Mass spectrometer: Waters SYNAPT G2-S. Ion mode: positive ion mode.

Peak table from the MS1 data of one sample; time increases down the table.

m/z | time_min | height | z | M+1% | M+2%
523.260 | 11.35 | 5.3e2 | - | - | -
1031.354 | 11.45 | 1.2e3 | - | - | -
341.091 | 11.45 | 5.2e2 | - | - | -
136.061 | 11.50 | 9.2e2 | - | - | -
283.260 | 11.50 | 5.9e2 | - | - | -
244.227 | 11.54 | 6.8e2 | - | - | -
319.222 | 11.54 | 5.4e2 | - | - | -
428.035 | 11.57 | 2.8e3 | 1 | 17 | -
1022.365 | 11.57 | 2.0e3 | - | - | -
569.299 | 11.57 | 1.3e3 | - | - | -
769.126 | 11.57 | 1.2e3 | - | - | -
304.299 | 11.57 | 7.0e2 | - | - | -
471.320 | 11.57 | 4.6e2 | - | - | -
337.102 | 11.57 | 4.3e2 | - | - | -
511.186 | 11.60 | 5.4e3 | 2 | 39 | -
508.001 | 11.60 | 9.6e2 | - | - | -
591.284 | 11.60 | 6.4e2 | - | - | -
321.239 | 11.60 | 4.8e2 | - | - | -
479.273 | 11.64 | 9.9e2 | - | - | -
341.265 | 11.64 | 8.8e2 | - | - | -
151.096 | 11.64 | 7.0e2 | - | - | -
1058.309 | 11.64 | 4.3e2 | - | - | -
319.283 | 11.67 | 1.2e3 | - | - | -
459.178 | 11.67 | 9.4e2 | - | - | -
594.761 | 11.67 | 7.2e2 | - | - | -
325.215 | 11.67 | 7.1e2 | - | - | -
1020.362 | 11.72 | 1.1e4 | 1 | 43 | -
1042.342 | 11.72 | 1.5e3 | 1 | 46 | -
329.249 | 11.72 | 1.1e3 | - | - | -
385.564 | 11.72 | 5.9e2 | - | - | -
461.321 | 11.72 | 4.9e2 | - | - | -
363.309 | 11.76 | 2.9e3 | 1 | 20 | -
296.294 | 11.76 | 2.0e3 | 1 | 30 | -
595.315 | 11.76 | 1.8e3 | - | - | -
523.301 | 11.76 | 1.8e3 | 1 | 22 | -
620.776 | 11.76 | 6.7e2 | 2 | 75 | -
379.252 | 11.76 | 4.4e2 | - | - | -
510.685 | 11.79 | 1.2e4 | - | - | -
513.369 | 11.79 | 8.9e2 | 1 | 32 | -
487.227 | 11.79 | 5.5e2 | - | - | -
403.318 | 11.79 | 5.2e2 | - | - | -
529.658 | 11.79 | 5.1e2 | - | - | -
516.180 | 11.79 | 5.0e2 | - | - | -
1064.319 | 11.79 | 4.2e2 | 1 | 52 | -
365.104 | 11.82 | 6.0e2 | - | - | -
547.228 | 11.82 | 6.0e2 | - | - | -
1025.615 | 11.82 | 4.3e2 | - | - | -
407.334 | 11.86 | 1.9e3 | - | - | -
429.316 | 11.86 | 1.8e3 | - | - | -
567.323 | 11.86 | 1.1e3 | 1 | 45 | -
936.565 | 11.86 | 1.0e3 | 1 | 60 | -
424.359 | 11.86 | 9.4e2 | - | - | -
445.291 | 11.86 | 8.8e2 | - | - | -
411.302 | 11.86 | 7.8e2 | - | - | -
980.592 | 11.86 | 7.5e2 | 1 | 68 | -
497.339 | 11.86 | 5.2e2 | - | - | -
105.033 | 11.86 | 4.4e2 | - | - | -
848.508 | 11.91 | 2.2e3 | 1 | 43 | -
468.386 | 11.91 | 1.7e3 | 1 | 18 | -
892.536 | 11.91 | 1.5e3 | 1 | 54 | -
473.341 | 11.91 | 1.1e3 | 1 | 34 | -
603.538 | 11.91 | 7.6e2 | - | - | -
325.212 | 11.91 | 6.4e2 | - | - | -
163.075 | 11.91 | 5.8e2 | - | - | -
1007.359 | 11.91 | 5.8e2 | - | - | -
111.091 | 11.91 | 5.0e2 | - | - | -
89.060 | 11.91 | 4.7e2 | - | - | -
910.536 | 11.91 | 4.5e2 | - | - | -
509.418 | 11.91 | 4.2e2 | - | - | -
411.297 | 11.91 | 4.2e2 | - | - | -
804.485 | 11.94 | 1.2e3 | - | - | -
452.391 | 11.94 | 5.4e2 | - | - | -
451.364 | 11.94 | 5.1e2 | - | - | -
1023.361 | 11.94 | 4.4e2 | - | - | -
424.362 | 11.98 | 8.3e2 | - | - | -
936.557 | 11.98 | 5.6e2 | - | - | -
601.471 | 11.98 | 5.1e2 | - | - | -
399.249 | 12.01 | 3.3e3 | 1 | 29 | -
556.440 | 12.01 | 1.6e3 | 1 | 41 | -
299.160 | 12.01 | 8.9e2 | - | - | -
834.522 | 12.01 | 7.3e2 | - | - | -
848.522 | 12.01 | 5.8e2 | - | - | -
599.291 | 12.01 | 5.1e2 | - | - | -
339.287 | 12.01 | 4.8e2 | - | - | -
577.304 | 12.04 | 1.3e3 | 1 | 33 | -
1042.349 | 12.04 | 8.6e2 | - | - | -
643.314 | 12.04 | 7.1e2 | - | - | -
644.491 | 12.04 | 6.1e2 | - | - | -
91.054 | 12.04 | 4.2e2 | - | - | -
621.329 | 12.08 | 2.9e3 | 1 | 44 | -
149.023 | 12.08 | 1.7e3 | - | - | -
809.500 | 12.08 | 9.0e2 | - | - | -
1030.353 | 12.08 | 6.5e2 | - | - | -
523.354 | 12.08 | 5.7e2 | - | - | -
341.267 | 12.08 | 4.7e2 | - | - | -
583.301 | 12.13 | 4.7e2 | - | - | -
343.227 | 12.13 | 4.4e2 | - | - | -
657.511 | 12.13 | 4.3e2 | - | - | -
517.692 | 12.16 | 1.2e4 | 2 | 58 | -
384.563 | 12.16 | 4.2e3 | 2 | 28 | -
